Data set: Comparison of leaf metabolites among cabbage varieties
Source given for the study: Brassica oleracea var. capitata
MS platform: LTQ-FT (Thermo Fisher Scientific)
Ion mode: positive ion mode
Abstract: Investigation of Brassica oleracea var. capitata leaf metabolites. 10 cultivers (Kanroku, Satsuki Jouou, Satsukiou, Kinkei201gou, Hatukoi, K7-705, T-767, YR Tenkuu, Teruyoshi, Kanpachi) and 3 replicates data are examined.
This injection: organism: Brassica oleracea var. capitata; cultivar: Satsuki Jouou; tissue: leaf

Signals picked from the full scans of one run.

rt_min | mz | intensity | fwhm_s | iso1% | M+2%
38.25 | 726.391 | 1.0e4 | 37 | - | -
38.29 | 1101.736 | 1.3e4 | 10 | - | -
38.29 | 812.420 | 7.6e3 | 25 | - | -
38.32 | 338.341 | 3.1e4 | 20 | - | -
38.32 | 249.206 | 1.7e4 | 21 | - | -
38.32 | 495.114 | 1.7e4 | 27 | - | -
38.32 | 545.943 | 1.3e4 | 37 | - | -
38.32 | 376.020 | 8.5e3 | 41 | - | -
38.32 | 237.187 | 8.3e3 | 18 | - | -
38.32 | 811.874 | 7.7e3 | 12 | - | -
38.35 | 1146.753 | 1.4e4 | 23 | - | -
38.35 | 811.900 | 9.5e3 | 27 | - | -
38.38 | 579.270 | 8.6e3 | 21 | - | -
38.38 | 540.937 | 7.3e3 | 12 | - | -
38.42 | 235.185 | 9.2e3 | 51 | - | -
38.42 | 345.282 | 8.5e3 | 16 | - | -
38.42 | 540.957 | 6.2e3 | 16 | - | -
38.45 | 610.274 | 2.0e4 | 14 | - | -
38.48 | 463.130 | 1.6e4 | 43 | - | -
38.48 | 615.404 | 1.5e4 | 8 | - | -
38.48 | 669.448 | 6.3e3 | 18 | - | -
38.48 | 1140.580 | 6.3e3 | 12 | - | -
38.51 | 551.351 | 3.8e4 | 77 | 23 | -
38.51 | 309.997 | 1.9e4 | 75 | - | -
38.51 | 341.251 | 1.0e4 | 29 | - | -
38.51 | 379.044 | 8.5e3 | 19 | - | -
38.55 | 308.000 | 2.3e4 | 37 | - | -
38.55 | 380.022 | 2.2e4 | 91 | - | -
38.58 | 327.271 | 9.4e3 | 51 | - | -
38.58 | 378.048 | 6.9e3 | 16 | - | -
38.64 | 609.291 | 4.9e4 | 109 | - | -
38.64 | 780.554 | 1.0e4 | 41 | - | -
38.64 | 628.194 | 8.2e3 | 29 | - | -
38.68 | 726.377 | 1.1e4 | 99 | - | -
38.68 | 540.622 | 9.5e3 | 27 | - | -
38.71 | 546.278 | 9.6e3 | 12 | - | -
38.71 | 1102.623 | 9.3e3 | 72 | - | -
38.71 | 811.441 | 8.6e3 | 29 | - | -
38.71 | 684.466 | 8.4e3 | 16 | - | -
38.71 | 1218.770 | 8.3e3 | 19 | - | -
